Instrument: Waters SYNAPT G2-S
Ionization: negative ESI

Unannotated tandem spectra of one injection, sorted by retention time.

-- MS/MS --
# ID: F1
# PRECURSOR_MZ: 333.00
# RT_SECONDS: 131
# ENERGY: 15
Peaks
310.7705; 21
278.8395; 18
274.9188; 22
274.8206; 18
268.9626; 18
262.9341; 17
248.8365; 32
243.8834; 18
241.8741; 19
230.9471; 20
220.9191; 26
219.8695; 25
215.9177; 25
214.9357; 25
208.9660; 26
206.9302; 24
201.0105; 18
198.9337; 100
181.0572; 37
180.9538; 36
178.9350; 20
176.9131; 20
174.9594; 21
172.8841; 27
170.9382; 56
138.9466; 18
136.0228; 17
61.9873; 19

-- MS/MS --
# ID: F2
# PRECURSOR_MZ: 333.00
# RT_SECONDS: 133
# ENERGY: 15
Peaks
322.8870; 47
314.8709; 54
281.8813; 36
274.8242; 34
272.8415; 45
264.9706; 57
260.8752; 48
259.3155; 72
243.8458; 36
224.8953; 79
222.8701; 34
212.8512; 47
208.9612; 36
206.9947; 36
198.9344; 82
192.9068; 39
185.8767; 48
182.8839; 39
180.9644; 43
170.9372; 81
166.9117; 86
156.8887; 84
154.9038; 100
153.9282; 57
152.9287; 68
150.9499; 64
144.0838; 63
66.0731; 38

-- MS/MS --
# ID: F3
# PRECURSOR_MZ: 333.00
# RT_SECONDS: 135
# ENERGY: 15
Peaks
287.8372; 29
276.8418; 17
266.9228; 16
260.8813; 17
247.8180; 24
243.8805; 25
229.8587; 27
214.9003; 20
208.9654; 17
207.8946; 18
206.9884; 25
206.9051; 24
204.9152; 21
199.9320; 28
198.9357; 100
194.8690; 16
184.8756; 23
180.9115; 43
178.9497; 28
164.9293; 40
157.9110; 16
153.9282; 27
152.9271; 46
148.9538; 29
148.9461; 26
144.9421; 22
139.9233; 18
78.9594; 26

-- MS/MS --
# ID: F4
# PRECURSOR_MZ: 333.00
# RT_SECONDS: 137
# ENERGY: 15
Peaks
325.0523; 56
288.9116; 36
287.0135; 34
269.2101; 40
267.8702; 33
258.8248; 100
257.8191; 34
240.9314; 39
240.9021; 33
238.8803; 91
232.9431; 33
228.9369; 34
226.8328; 31
218.9266; 41
203.8599; 56
200.8810; 43
196.8827; 86
180.9085; 37
176.9120; 63
172.9368; 39
171.9352; 33
170.9403; 61
152.9279; 70
140.9197; 47
136.9404; 30
135.0217; 46
118.9435; 39
110.9246; 46

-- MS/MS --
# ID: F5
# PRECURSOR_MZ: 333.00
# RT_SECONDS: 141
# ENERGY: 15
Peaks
325.1972; 41
306.8718; 48
290.8301; 38
275.8124; 56
274.9181; 42
268.9219; 86
266.8944; 50
266.8051; 58
262.8597; 39
256.9022; 45
241.8919; 53
238.9052; 44
235.0348; 38
228.8260; 39
221.8492; 41
216.9065; 66
212.8971; 59
199.8660; 39
198.9317; 100
197.9032; 50
191.9484; 53
170.9349; 70
163.9574; 58
160.9297; 69
152.9273; 83
152.8925; 51
132.9814; 34
104.9863; 42

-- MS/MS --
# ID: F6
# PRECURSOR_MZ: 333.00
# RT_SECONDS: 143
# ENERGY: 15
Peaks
311.3752; 24
301.8408; 31
274.8347; 29
266.9161; 39
266.9078; 57
238.8912; 32
216.9100; 27
216.8538; 32
214.9121; 29
200.9312; 36
198.9338; 100
196.8927; 32
188.2292; 29
182.9723; 24
180.9703; 47
177.9890; 22
177.9393; 24
174.9552; 27
172.9329; 31
161.0221; 29
160.9025; 34
152.9290; 30
138.9193; 45
132.9795; 36
126.9043; 27
118.8804; 22
103.9221; 40
97.9277; 27

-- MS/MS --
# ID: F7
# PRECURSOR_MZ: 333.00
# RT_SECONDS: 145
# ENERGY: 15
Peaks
306.8539; 40
294.9490; 24
286.8783; 27
274.8312; 38
268.8839; 35
265.9117; 49
260.8747; 31
243.8807; 45
242.8303; 21
234.8466; 40
232.8436; 25
220.9449; 18
214.9217; 18
202.9135; 23
200.9348; 38
198.9346; 100
196.8829; 26
170.9378; 79
166.8773; 24
166.0486; 18
165.9359; 20
152.8943; 43
145.9046; 19
136.9234; 25
122.9534; 17
122.8951; 35
114.9379; 28
107.9299; 18

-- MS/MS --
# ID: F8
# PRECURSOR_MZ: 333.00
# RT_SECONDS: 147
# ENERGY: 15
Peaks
274.8530; 38
274.7732; 55
260.8716; 47
250.8137; 49
225.8680; 45
219.2554; 32
216.8631; 35
210.9635; 46
208.9556; 37
203.8792; 100
200.9278; 33
198.9374; 40
197.9058; 82
196.8720; 40
172.9358; 54
170.9403; 72
170.9353; 56
162.9586; 35
156.8913; 45
154.9315; 51
152.9344; 37
152.8995; 37
152.8930; 35
148.9500; 35
146.9730; 73
138.9058; 31
134.9166; 54
115.1403; 33

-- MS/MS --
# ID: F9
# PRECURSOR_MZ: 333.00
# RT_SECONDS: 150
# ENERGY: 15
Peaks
278.9337; 62
276.8020; 32
274.8231; 58
268.8547; 46
266.9135; 49
266.7973; 35
264.8839; 48
260.8451; 42
246.8871; 46
243.8940; 32
238.9112; 39
238.8773; 68
237.8954; 61
224.8985; 65
218.8693; 53
216.9077; 35
204.8830; 43
198.9761; 72
198.9334; 95
197.9046; 100
197.9008; 42
180.9170; 34
170.9402; 70
157.8942; 39
152.9275; 62
150.9170; 68
110.9248; 57
104.9839; 45

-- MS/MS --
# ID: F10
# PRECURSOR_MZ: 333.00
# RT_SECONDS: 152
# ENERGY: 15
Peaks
316.8226; 23
316.8111; 36
303.8193; 36
297.8466; 26
289.1235; 24
283.9044; 61
274.8271; 27
266.9090; 21
265.0501; 50
261.8438; 24
260.8729; 28
243.8795; 42
241.8737; 22
238.9187; 40
232.8743; 23
198.9322; 100
198.8679; 53
198.8431; 23
197.8967; 21
170.9374; 29
152.9278; 44
152.8937; 23
150.9476; 25
140.9244; 26
138.9304; 22
136.9212; 38
134.9174; 44
96.9603; 39

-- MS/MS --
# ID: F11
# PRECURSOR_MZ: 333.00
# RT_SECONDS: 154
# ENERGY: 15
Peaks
314.8749; 28
312.3707; 21
286.9582; 61
276.8415; 28
268.8867; 26
264.9297; 21
243.8778; 27
225.8723; 29
218.8730; 55
201.0303; 21
200.9295; 29
198.9314; 100
196.8862; 28
186.9579; 24
180.9700; 23
180.9190; 29
171.9404; 27
157.8766; 21
154.9241; 33
154.9041; 23
140.9194; 23
138.9206; 35
136.9409; 28
130.8970; 47
118.9573; 21
116.9307; 31
103.9185; 25
61.9888; 24

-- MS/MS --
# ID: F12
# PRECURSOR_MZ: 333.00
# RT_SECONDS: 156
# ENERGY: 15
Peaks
290.8428; 41
288.8093; 19
274.8263; 29
268.9219; 22
267.9098; 23
266.9120; 100
256.9292; 32
242.8763; 19
225.8675; 32
224.8940; 17
221.9465; 19
220.8782; 26
217.0244; 19
208.9624; 98
202.0279; 17
198.9328; 66
186.9262; 22
184.9683; 18
180.9756; 27
180.9148; 20
178.9120; 19
171.9393; 23
170.9380; 28
170.9319; 22
152.9305; 34
134.9173; 19
126.9037; 24
116.9275; 28

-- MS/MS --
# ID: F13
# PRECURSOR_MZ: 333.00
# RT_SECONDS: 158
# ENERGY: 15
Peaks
276.8856; 39
274.8277; 38
270.8752; 37
268.8833; 29
266.9028; 49
263.9413; 25
260.8746; 29
234.8818; 48
222.9279; 100
222.8952; 23
222.8875; 35
221.9530; 40
220.9023; 32
210.9254; 28
203.8767; 58
180.9156; 61
177.9289; 53
170.9374; 68
162.9564; 98
162.9174; 23
161.0163; 25
158.8956; 47
155.9445; 23
154.9005; 24
152.9282; 26
147.8916; 23
134.9143; 23
131.0043; 29

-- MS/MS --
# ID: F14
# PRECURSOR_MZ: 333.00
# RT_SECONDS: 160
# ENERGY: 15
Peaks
288.8754; 25
275.8434; 31
274.8316; 35
274.8201; 23
270.8370; 26
264.9332; 24
264.8585; 37
260.8716; 100
248.9110; 30
246.8870; 21
243.8819; 21
232.8785; 26
217.9684; 30
216.9109; 30
213.8955; 21
208.9111; 26
200.9257; 23
198.9293; 26
198.8981; 21
198.8771; 31
180.0506; 52
178.9039; 33
170.8806; 28
162.9592; 31
152.9314; 21
130.9851; 26
118.0497; 48
103.9212; 31

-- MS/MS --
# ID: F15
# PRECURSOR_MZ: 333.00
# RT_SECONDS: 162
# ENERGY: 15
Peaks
304.8939; 49
268.8324; 59
267.9055; 26
266.9081; 43
256.8811; 82
249.8978; 78
247.8670; 25
243.8835; 100
242.9036; 26
238.8854; 42
232.8422; 43
230.8421; 53
224.9479; 28
222.8920; 35
218.8658; 72
216.8552; 36
214.9418; 36
208.9585; 49
208.9237; 25
201.8815; 30
200.9332; 59
194.9218; 26
178.0270; 33
170.9361; 29
164.8994; 40
163.9561; 33
158.9012; 40
136.0421; 27

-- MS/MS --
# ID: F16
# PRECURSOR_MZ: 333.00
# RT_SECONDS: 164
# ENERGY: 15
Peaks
318.8470; 33
298.8686; 58
276.8448; 42
272.8276; 57
268.8314; 37
260.8816; 39
254.8681; 34
248.9005; 40
223.8907; 39
200.8811; 46
198.9333; 100
182.9110; 33
180.9243; 64
180.9119; 48
177.2077; 42
163.8895; 49
162.9570; 64
158.9784; 54
158.9342; 34
156.9586; 42
152.9269; 82
149.9519; 33
133.9212; 69
132.9792; 32
122.9514; 45
88.8780; 32
84.9928; 48
83.0536; 52

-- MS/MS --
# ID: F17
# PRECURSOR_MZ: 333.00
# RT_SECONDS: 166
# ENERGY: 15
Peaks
291.8598; 74
267.8566; 48
266.8866; 38
260.8782; 45
243.8829; 42
238.8875; 49
230.8504; 54
208.8693; 94
204.9612; 43
204.8861; 38
198.9342; 52
196.8866; 77
195.8906; 100
188.9705; 38
181.9671; 48
177.9069; 39
171.9388; 49
170.9376; 75
158.0019; 71
152.9234; 54
150.9560; 41
150.9321; 41
140.9169; 55
138.9380; 45
138.9231; 43
113.9271; 100
112.9829; 46
58.0784; 49

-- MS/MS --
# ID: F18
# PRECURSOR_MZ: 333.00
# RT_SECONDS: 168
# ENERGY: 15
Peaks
318.8358; 35
316.8460; 55
289.9026; 58
278.9266; 40
268.8941; 47
266.9134; 58
266.9048; 33
265.8912; 39
265.8775; 56
260.8792; 66
240.8828; 45
238.8935; 40
238.8695; 58
225.8698; 81
220.9140; 56
209.9604; 85
208.9616; 39
200.8586; 47
199.9357; 100
197.9031; 94
181.9683; 48
176.9133; 87
173.9900; 35
160.9165; 79
138.9206; 40
134.9187; 50
131.8879; 77
92.9271; 56

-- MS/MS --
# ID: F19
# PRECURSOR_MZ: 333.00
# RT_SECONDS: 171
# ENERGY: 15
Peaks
308.8397; 17
290.8399; 21
276.8530; 29
274.8350; 17
268.8957; 25
260.8852; 19
249.8984; 23
245.2000; 29
239.9193; 22
223.8698; 19
208.9642; 68
200.9278; 52
200.8787; 27
198.9337; 100
198.9296; 38
180.9651; 25
176.9032; 22
172.9384; 27
170.9433; 27
162.9567; 48
152.9262; 47
152.9206; 17
148.9514; 22
146.9435; 24
145.9436; 17
138.9368; 20
108.9377; 19
104.9850; 16

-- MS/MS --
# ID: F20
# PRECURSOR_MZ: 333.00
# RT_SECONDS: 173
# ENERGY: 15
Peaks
286.9645; 58
286.1956; 78
271.8390; 69
269.0163; 44
266.8047; 96
265.0491; 53
263.8302; 49
246.8405; 71
243.8788; 42
242.8016; 55
230.9434; 56
220.0739; 44
216.9651; 38
210.9622; 44
205.9124; 49
200.9252; 42
200.8076; 45
198.9305; 53
181.8977; 100
172.8851; 76
170.9374; 40
154.9054; 91
153.9307; 58
148.9485; 56
123.9552; 44
123.9049; 56
100.9563; 45
83.9633; 85

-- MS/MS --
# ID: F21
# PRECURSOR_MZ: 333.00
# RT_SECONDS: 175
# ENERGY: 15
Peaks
314.8718; 29
288.8047; 29
286.9596; 33
276.8249; 49
268.8693; 60
264.8941; 32
241.9446; 29
232.8610; 27
225.9443; 100
224.8952; 29
220.9860; 32
210.9621; 67
208.9596; 39
206.9034; 28
200.9283; 40
198.9370; 52
198.9322; 83
196.8965; 48
186.8598; 80
174.9336; 28
172.9375; 41
162.9612; 37
154.9220; 35
152.9263; 94
139.9221; 56
118.9424; 45
106.9588; 32
104.9828; 33

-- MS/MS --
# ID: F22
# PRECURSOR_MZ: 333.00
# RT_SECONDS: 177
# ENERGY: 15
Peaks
286.9613; 30
274.8996; 24
274.8552; 53
259.8976; 29
252.9207; 26
245.0425; 35
206.8906; 37
198.9334; 69
194.9238; 27
190.9289; 28
188.0490; 31
186.8608; 36
180.9694; 42
180.9649; 100
180.9123; 66
174.9607; 42
172.9408; 27
170.8889; 28
168.8841; 26
158.9618; 24
154.0202; 42
152.9467; 44
152.9287; 82
152.9183; 26
148.9512; 24
138.9253; 29
116.9274; 31
72.1005; 29

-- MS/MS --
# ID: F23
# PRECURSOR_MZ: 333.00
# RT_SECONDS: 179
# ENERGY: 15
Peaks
316.9123; 90
291.8741; 37
274.8489; 46
265.8860; 71
265.0464; 51
264.8087; 41
258.8554; 78
250.8972; 100
249.9411; 39
238.8905; 39
238.8796; 42
212.9329; 37
200.9281; 68
198.9376; 47
198.9314; 48
198.9253; 38
196.8857; 71
180.9708; 80
170.9375; 81
167.8787; 39
162.9558; 51
157.9107; 37
156.9969; 41
152.9181; 76
152.9040; 42
138.9202; 41
132.9827; 59
126.8812; 54

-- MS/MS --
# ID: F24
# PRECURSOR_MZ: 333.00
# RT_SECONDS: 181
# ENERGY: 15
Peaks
316.9081; 36
314.8186; 36
277.9087; 63
276.9521; 48
265.8806; 48
248.8972; 35
246.8459; 57
222.8728; 100
220.8733; 46
217.9264; 79
214.8905; 41
208.8701; 40
204.9582; 40
183.8770; 63
179.9163; 36
176.9751; 59
170.9371; 65
170.8814; 40
163.8872; 73
154.9275; 56
154.9226; 41
154.9160; 48
152.9284; 69
150.8677; 39
136.9308; 36
106.8998; 35
99.9258; 46
96.9616; 36

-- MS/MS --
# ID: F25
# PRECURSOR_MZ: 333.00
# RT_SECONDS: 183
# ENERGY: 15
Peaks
322.9694; 26
288.8302; 30
286.8391; 53
283.8828; 42
268.9074; 39
268.9016; 40
266.9092; 87
265.8627; 28
264.9329; 67
248.9561; 32
248.9007; 74
244.8783; 33
243.8808; 51
230.9469; 42
216.9078; 34
205.8574; 38
204.8721; 30
199.9354; 100
198.9313; 28
196.8862; 34
173.2233; 26
170.9621; 58
152.9158; 28
151.9496; 26
151.0530; 29
150.9505; 59
134.9179; 26
104.9291; 72

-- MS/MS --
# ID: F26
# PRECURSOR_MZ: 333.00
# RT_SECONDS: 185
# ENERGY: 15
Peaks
275.8308; 60
268.8511; 32
260.8729; 71
252.8461; 48
243.8910; 73
237.9266; 75
218.0587; 25
210.9598; 63
209.8761; 43
208.9618; 56
200.9346; 54
200.8798; 25
198.9360; 100
197.1194; 25
196.8841; 45
181.9241; 24
180.9643; 36
180.9141; 36
177.9332; 55
172.8838; 33
170.9399; 58
162.9555; 45
152.9272; 35
146.9721; 26
138.9210; 57
136.9238; 38
134.9147; 35
118.9931; 31

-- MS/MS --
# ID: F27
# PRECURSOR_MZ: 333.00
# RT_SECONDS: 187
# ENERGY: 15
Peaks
308.1913; 48
290.9000; 33
274.8627; 34
274.8570; 51
268.9084; 24
266.9118; 39
264.9246; 36
264.8266; 43
259.9551; 29
257.1187; 46
248.0724; 27
232.9450; 26
206.9315; 24
200.9376; 30
198.9347; 100
195.9774; 26
187.0949; 43
180.9659; 50
174.8960; 61
172.8879; 50
171.9354; 28
154.9256; 26
152.9280; 39
148.9511; 66
138.9287; 57
136.9402; 27
128.9019; 28
104.9201; 36

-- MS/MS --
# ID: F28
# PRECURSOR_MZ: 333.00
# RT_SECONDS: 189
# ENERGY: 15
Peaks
290.8261; 23
266.9073; 89
265.0476; 40
264.8745; 33
256.8892; 24
250.9074; 27
248.8986; 31
243.8811; 24
238.8809; 68
225.8719; 26
224.8974; 59
198.9649; 32
198.9376; 54
194.8913; 34
181.9713; 37
180.9671; 26
179.8980; 24
177.9854; 28
172.9348; 28
172.8874; 22
154.9005; 61
152.9276; 100
148.9511; 25
140.9170; 28
138.9212; 36
113.0086; 40
99.9270; 25
98.9586; 33

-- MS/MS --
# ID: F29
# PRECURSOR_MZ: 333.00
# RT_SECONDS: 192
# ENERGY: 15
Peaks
316.8324; 51
277.9417; 46
266.9103; 100
260.8838; 51
243.8806; 35
241.8773; 52
236.8985; 33
233.8394; 60
232.8379; 59
221.9012; 62
213.2116; 40
208.9587; 44
204.9897; 46
203.8679; 36
198.9338; 92
197.9141; 51
182.9637; 43
180.9225; 46
172.9348; 43
170.9404; 67
170.9091; 33
165.9865; 35
154.9213; 56
152.9278; 48
118.9413; 33
112.9225; 97
83.0499; 36
52.9332; 36

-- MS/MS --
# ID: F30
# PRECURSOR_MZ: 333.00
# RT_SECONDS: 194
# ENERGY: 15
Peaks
289.1064; 24
276.8972; 18
274.8243; 39
266.9228; 17
266.9071; 21
266.8272; 19
238.8946; 21
236.9011; 24
232.9413; 17
228.8356; 17
225.8693; 24
212.9435; 17
210.8528; 19
206.8829; 34
201.8357; 24
198.9335; 100
192.9412; 17
188.9724; 70
180.9664; 34
172.9351; 15
152.9272; 37
152.9155; 25
150.9488; 33
148.9494; 23
138.9259; 30
129.0056; 16
112.9849; 17
76.9889; 15

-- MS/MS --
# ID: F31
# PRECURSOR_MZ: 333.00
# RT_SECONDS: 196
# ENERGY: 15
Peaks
274.8765; 30
272.8391; 33
271.8852; 30
265.9272; 40
248.9113; 38
244.8854; 52
223.2686; 25
220.9410; 43
218.9534; 24
212.9003; 27
210.0435; 27
208.9587; 56
201.8957; 34
200.9295; 39
198.9351; 100
180.9687; 61
172.9334; 27
170.9377; 31
162.9579; 52
162.9482; 39
161.0220; 28
157.0074; 24
156.9043; 25
154.0613; 23
150.9832; 26
150.9505; 27
140.9220; 24
113.0107; 34

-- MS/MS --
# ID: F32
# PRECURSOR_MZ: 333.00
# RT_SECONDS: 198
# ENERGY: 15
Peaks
315.9964; 100
315.8370; 48
308.8926; 94
306.8433; 42
294.9464; 48
284.9201; 50
276.8284; 44
274.8904; 42
265.8721; 44
258.9657; 87
243.8840; 48
237.9205; 58
236.8917; 44
220.9122; 42
208.9586; 92
200.9304; 85
198.9316; 87
197.9049; 75
196.8832; 65
188.8325; 65
180.9666; 62
155.9090; 40
154.9878; 73
154.9256; 58
152.8937; 40
130.9828; 48
118.9409; 67
96.9594; 50

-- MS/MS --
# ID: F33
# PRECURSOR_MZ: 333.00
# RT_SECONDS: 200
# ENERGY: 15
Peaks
316.1152; 48
286.8773; 52
262.2325; 38
251.9035; 42
250.9387; 41
246.0710; 53
243.9698; 32
240.9276; 41
239.9189; 100
223.9200; 32
205.8577; 32
200.9239; 36
200.8849; 36
196.9191; 52
194.9273; 30
194.1293; 42
191.9406; 42
180.9661; 51
180.9128; 32
178.9086; 31
172.8875; 52
171.9388; 70
170.9404; 63
159.0033; 36
146.9702; 33
138.9205; 33
121.9156; 32
80.9581; 30

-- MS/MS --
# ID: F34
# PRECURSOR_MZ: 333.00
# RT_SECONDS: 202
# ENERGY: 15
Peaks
290.7962; 17
276.9371; 38
274.8347; 53
266.8540; 16
260.9332; 25
259.9541; 24
258.9482; 30
254.7917; 27
248.9075; 17
243.8843; 18
238.8771; 45
225.8857; 26
222.9108; 22
216.9121; 32
200.9316; 14
199.8701; 16
198.9332; 100
180.9685; 49
176.9579; 59
170.9434; 19
169.9046; 16
157.9328; 22
152.9289; 98
152.9236; 15
116.9301; 18
103.9227; 20
76.0086; 23
59.0136; 59

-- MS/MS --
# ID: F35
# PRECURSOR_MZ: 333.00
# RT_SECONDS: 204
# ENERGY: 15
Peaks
306.7791; 25
278.9197; 26
268.8693; 47
260.8720; 63
248.9040; 25
239.8992; 30
238.9284; 43
225.8705; 30
224.8982; 35
224.8795; 50
215.9176; 55
200.9409; 32
199.9349; 34
198.9346; 100
198.9288; 49
197.9022; 42
196.8840; 29
180.9731; 25
170.9398; 66
156.9064; 43
154.9143; 48
153.9200; 25
152.9315; 50
149.9655; 26
142.8754; 25
141.8696; 40
130.8890; 36
120.9540; 38

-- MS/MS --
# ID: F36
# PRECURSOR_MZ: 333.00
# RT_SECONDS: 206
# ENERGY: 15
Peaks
308.9297; 38
292.8633; 30
288.8495; 31
286.8839; 51
274.8261; 31
267.8127; 20
252.8622; 26
238.8811; 22
232.8371; 21
230.9453; 31
224.9039; 20
222.9153; 20
222.8800; 21
222.0042; 21
218.8681; 60
198.9327; 58
198.8934; 20
196.8697; 20
180.9175; 63
171.8879; 23
170.9406; 84
162.9567; 100
154.9268; 76
152.8976; 28
114.9920; 63
110.9266; 22
106.9585; 21
94.9297; 21

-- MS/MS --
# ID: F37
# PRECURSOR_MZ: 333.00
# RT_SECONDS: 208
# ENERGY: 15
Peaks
314.8247; 31
306.9081; 41
300.9480; 31
286.9616; 39
275.8320; 46
272.8233; 32
260.8762; 73
249.8965; 34
243.8830; 52
232.0587; 32
230.9421; 31
225.8692; 77
206.9132; 85
198.9349; 55
196.9345; 45
196.8987; 35
196.8720; 58
194.8874; 31
184.8801; 100
183.9140; 43
180.9663; 59
179.8557; 32
171.9382; 38
170.9377; 34
161.8938; 59
154.9061; 46
128.0347; 32
103.9238; 32

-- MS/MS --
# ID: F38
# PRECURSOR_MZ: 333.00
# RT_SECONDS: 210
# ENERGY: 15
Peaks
297.9223; 34
268.8564; 70
264.8396; 37
250.8957; 55
249.8975; 41
248.9012; 52
230.9337; 37
226.8698; 34
220.9025; 100
212.9308; 32
206.2624; 32
205.8419; 37
199.9309; 37
198.9378; 70
184.8966; 63
174.9710; 32
170.9453; 54
170.9409; 58
162.9577; 75
156.9420; 35
156.8915; 35
152.8938; 61
150.9458; 75
148.9511; 37
146.8636; 45
143.8884; 92
134.9155; 39
114.9878; 35

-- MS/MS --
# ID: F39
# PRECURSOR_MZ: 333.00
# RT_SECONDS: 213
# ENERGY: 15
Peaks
314.7562; 20
266.8803; 25
264.8884; 27
257.8442; 32
243.8810; 34
222.9056; 22
221.9047; 27
221.1941; 25
220.9049; 25
219.8610; 24
216.8624; 22
198.9357; 27
198.8857; 39
197.8755; 52
180.9651; 18
176.9138; 37
172.9411; 33
172.8353; 19
170.9674; 41
170.9404; 100
162.9561; 42
156.9099; 33
154.9280; 31
154.9228; 24
152.9267; 24
148.9489; 27
116.9491; 19
95.0451; 19

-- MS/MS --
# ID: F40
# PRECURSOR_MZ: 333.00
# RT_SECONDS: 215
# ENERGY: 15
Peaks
310.8681; 48
278.8989; 57
267.8362; 38
246.8945; 57
246.8568; 64
232.8610; 100
227.8712; 50
226.8801; 45
225.8724; 48
223.8565; 38
200.9317; 38
198.9316; 57
195.8770; 76
190.8599; 36
180.9645; 76
180.8858; 53
170.9377; 60
162.9141; 40
157.0029; 55
154.9275; 36
152.9288; 76
150.9502; 47
142.9460; 41
140.9216; 57
138.9236; 88
134.9633; 50
126.9044; 36
122.8953; 41

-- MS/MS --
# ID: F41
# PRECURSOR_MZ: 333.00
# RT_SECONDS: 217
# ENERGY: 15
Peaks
306.8554; 23
274.8305; 49
274.1033; 23
267.9171; 40
266.9142; 83
264.8343; 26
258.8869; 44
238.8819; 75
232.8449; 37
225.8802; 57
222.9440; 30
220.9125; 28
220.8938; 36
216.9116; 58
207.8762; 23
198.9371; 100
197.9007; 46
192.9465; 28
180.9214; 63
170.9389; 84
158.9947; 24
156.9023; 24
152.8944; 31
151.1312; 27
140.9328; 45
128.8779; 22
110.9290; 36
103.9218; 70

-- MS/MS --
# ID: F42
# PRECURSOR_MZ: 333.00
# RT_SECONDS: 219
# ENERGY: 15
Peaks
282.9322; 27
266.9117; 39
261.8365; 28
246.7818; 38
240.9673; 22
240.9300; 77
223.8955; 26
218.0002; 27
213.0410; 22
209.9621; 21
209.9192; 34
206.9414; 25
204.9837; 32
198.9340; 100
198.8662; 46
197.9072; 31
196.8720; 46
180.9152; 21
164.9842; 54
154.9084; 29
154.8982; 24
153.9283; 25
152.9259; 40
152.9184; 28
152.8958; 51
136.9425; 21
96.9598; 27
87.1133; 20

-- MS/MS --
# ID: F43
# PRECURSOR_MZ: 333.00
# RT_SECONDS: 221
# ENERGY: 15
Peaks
272.8208; 32
269.8246; 41
257.8298; 32
243.8842; 41
227.8895; 37
218.8897; 34
210.9602; 36
204.9272; 42
203.8849; 33
200.9348; 36
200.8791; 40
198.9334; 77
198.8897; 32
190.9541; 34
182.9717; 41
180.9156; 70
178.9476; 45
176.8998; 59
170.9371; 52
162.9560; 33
156.9099; 51
154.9228; 100
152.9270; 40
140.9203; 32
136.9241; 53
130.9804; 41
116.9561; 38
113.9285; 32

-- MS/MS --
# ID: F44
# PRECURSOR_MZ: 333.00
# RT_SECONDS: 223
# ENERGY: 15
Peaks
319.7173; 31
304.8925; 94
288.8168; 35
284.9134; 35
268.9046; 39
266.9075; 72
259.8965; 100
244.8473; 42
243.8260; 72
225.8955; 46
225.8718; 29
223.9110; 29
208.9624; 47
199.9383; 54
193.9642; 53
192.8742; 32
189.8374; 32
186.9438; 29
184.8980; 39
180.9648; 32
177.9509; 96
170.9379; 62
158.9236; 36
156.9071; 36
154.9227; 33
139.9224; 100
137.8768; 47
92.9295; 33

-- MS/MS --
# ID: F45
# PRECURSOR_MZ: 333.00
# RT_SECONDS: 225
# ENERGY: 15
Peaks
274.8423; 43
264.8236; 42
262.8834; 83
248.9598; 60
248.9048; 40
246.8773; 47
243.8806; 43
238.7970; 49
224.9237; 100
222.9023; 43
220.9050; 74
216.9039; 61
216.8728; 75
208.9604; 43
205.9080; 58
204.9100; 60
199.9352; 51
198.9353; 92
196.9204; 45
190.8567; 43
180.9684; 45
180.9119; 45
166.1105; 40
154.8993; 68
152.9297; 66
144.9494; 55
130.9872; 68
103.9217; 49

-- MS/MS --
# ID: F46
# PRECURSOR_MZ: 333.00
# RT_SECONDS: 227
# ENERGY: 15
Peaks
329.1025; 33
274.8277; 49
243.8857; 62
240.8926; 52
240.8858; 69
230.9448; 30
225.8725; 48
215.8785; 30
215.1474; 46
210.9167; 27
208.9527; 41
208.9369; 30
202.8608; 37
200.9298; 84
198.8690; 33
194.8918; 37
174.9571; 47
170.9371; 84
168.9426; 28
156.9978; 33
156.9030; 100
153.9285; 40
150.9475; 33
148.9505; 43
146.8673; 36
138.9235; 33
94.9577; 28
65.9350; 26

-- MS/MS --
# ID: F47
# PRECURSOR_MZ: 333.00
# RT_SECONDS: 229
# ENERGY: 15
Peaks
306.9135; 15
303.9044; 21
291.2033; 28
284.9214; 34
278.9163; 15
267.8770; 20
266.9138; 39
264.9343; 26
259.8383; 25
238.8222; 19
230.9433; 21
210.9211; 23
208.9621; 17
208.8717; 17
206.9174; 15
198.9333; 100
181.8980; 18
180.9693; 26
172.9330; 17
170.9377; 25
162.9530; 18
154.9308; 35
154.8994; 31
152.9292; 22
152.9154; 18
134.9763; 15
111.9262; 24
94.9236; 15

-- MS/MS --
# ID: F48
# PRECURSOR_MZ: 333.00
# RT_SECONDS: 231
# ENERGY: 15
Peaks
306.8560; 21
289.1585; 21
276.9301; 49
270.7225; 35
266.9945; 40
262.8192; 24
243.8807; 26
221.7981; 24
216.9083; 21
214.8751; 28
212.8642; 22
208.9606; 100
206.8817; 21
198.9320; 97
196.8713; 56
183.9203; 22
180.9704; 23
170.9389; 23
166.9406; 25
162.9564; 43
153.9281; 25
152.9157; 30
150.9492; 20
130.0079; 41
129.0063; 27
113.0064; 26
112.9227; 21
88.9911; 39

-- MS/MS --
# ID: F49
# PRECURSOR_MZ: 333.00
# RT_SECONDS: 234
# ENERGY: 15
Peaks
318.8261; 49
298.9274; 64
292.8557; 55
276.8495; 42
276.8205; 39
272.8267; 41
267.9071; 46
266.8619; 41
263.9345; 50
259.8849; 50
256.9247; 44
242.8879; 42
237.9223; 39
230.9254; 50
218.8796; 44
208.9649; 41
199.9321; 83
198.9315; 94
197.8699; 39
180.9679; 100
180.9584; 46
174.9591; 50
170.8851; 52
164.9305; 64
148.9506; 68
144.9438; 61
117.9520; 91
106.9591; 60

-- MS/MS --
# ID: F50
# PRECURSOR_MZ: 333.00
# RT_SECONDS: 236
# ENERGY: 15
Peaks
306.8402; 37
274.8273; 59
268.8972; 39
268.8608; 25
266.9090; 35
250.9039; 28
248.9023; 49
224.9504; 48
221.9076; 47
220.8733; 26
217.9234; 58
204.9063; 25
200.9319; 61
198.9303; 67
180.9230; 27
172.8748; 54
163.9703; 38
160.9189; 29
157.0061; 28
156.9407; 24
152.9273; 100
148.9510; 23
134.9641; 32
134.8971; 22
129.0036; 24
122.9549; 28
78.9788; 24
56.0387; 29

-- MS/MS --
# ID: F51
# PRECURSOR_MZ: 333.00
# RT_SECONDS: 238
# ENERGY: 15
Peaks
274.8236; 34
268.9064; 50
267.9094; 58
266.9088; 68
256.9221; 41
246.8975; 46
238.8891; 70
230.9436; 34
228.8355; 34
200.9294; 56
198.9399; 67
198.9319; 100
197.8845; 39
190.9502; 43
188.9122; 41
182.9104; 35
180.9207; 47
178.8998; 35
176.9112; 41
172.8797; 34
166.8959; 57
164.9289; 54
162.9585; 63
154.9469; 39
154.9085; 42
152.9276; 99
147.9723; 33
134.9622; 46
